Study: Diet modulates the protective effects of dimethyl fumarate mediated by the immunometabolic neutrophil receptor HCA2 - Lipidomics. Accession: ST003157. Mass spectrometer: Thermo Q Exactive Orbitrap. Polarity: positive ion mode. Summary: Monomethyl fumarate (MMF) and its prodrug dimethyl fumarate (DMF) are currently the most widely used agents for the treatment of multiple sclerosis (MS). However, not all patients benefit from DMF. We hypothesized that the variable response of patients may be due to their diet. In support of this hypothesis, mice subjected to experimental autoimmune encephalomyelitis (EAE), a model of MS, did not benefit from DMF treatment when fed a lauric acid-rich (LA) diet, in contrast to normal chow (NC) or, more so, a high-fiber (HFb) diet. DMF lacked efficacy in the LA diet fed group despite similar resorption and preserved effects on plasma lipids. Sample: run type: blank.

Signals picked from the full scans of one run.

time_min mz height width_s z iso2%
34.49 525.470 2.4e4 25 - -
34.49 734.757 2.3e4 33 - -
34.49 595.583 2.2e4 6 - -
34.49 1721.955 2.1e4 12 - -
34.49 628.375 2.0e4 12 - -
34.49 802.828 2.0e4 9 - -
34.49 913.789 1.8e4 11 - -
34.51 911.813 2.4e4 28 - -
34.51 462.503 2.3e4 43 - -
34.54 1332.749 1.9e4 35 - -
34.54 421.329 1.8e4 14 - -
34.54 643.528 1.8e4 12 - -
34.56 733.688 4.3e4 670 - -
34.56 660.617 1.9e4 19 - -
34.56 813.694 1.8e4 11 - -
34.59 567.572 4.5e4 235 - -
34.59 995.792 3.2e4 127 - -
34.59 979.805 2.8e4 14 - -
34.59 682.886 2.5e4 38 - -
34.59 1131.768 2.4e4 19 - -
34.59 907.833 2.3e4 15 - -
34.59 850.787 2.3e4 23 - -
34.59 589.535 2.2e4 102 - -
34.59 860.898 2.2e4 24 - -
34.59 1050.775 2.1e4 23 - -
34.59 562.574 2.1e4 19 - -
34.59 1071.834 2.1e4 15 - -
34.59 546.831 2.0e4 13 - -
34.61 952.810 2.7e4 20 - -
34.61 1209.783 2.3e4 38 - -
34.61 523.517 2.1e4 9 - -
34.61 579.478 2.1e4 32 - -
34.61 1034.770 2.0e4 16 - -
34.61 676.864 1.9e4 14 - -
34.63 975.818 2.4e4 9 - -
34.63 469.329 2.4e4 59 - -
34.63 760.905 2.2e4 53 - -
34.63 747.886 2.2e4 20 - -
34.63 436.897 2.1e4 14 - -
34.63 761.095 1.9e4 10 - -
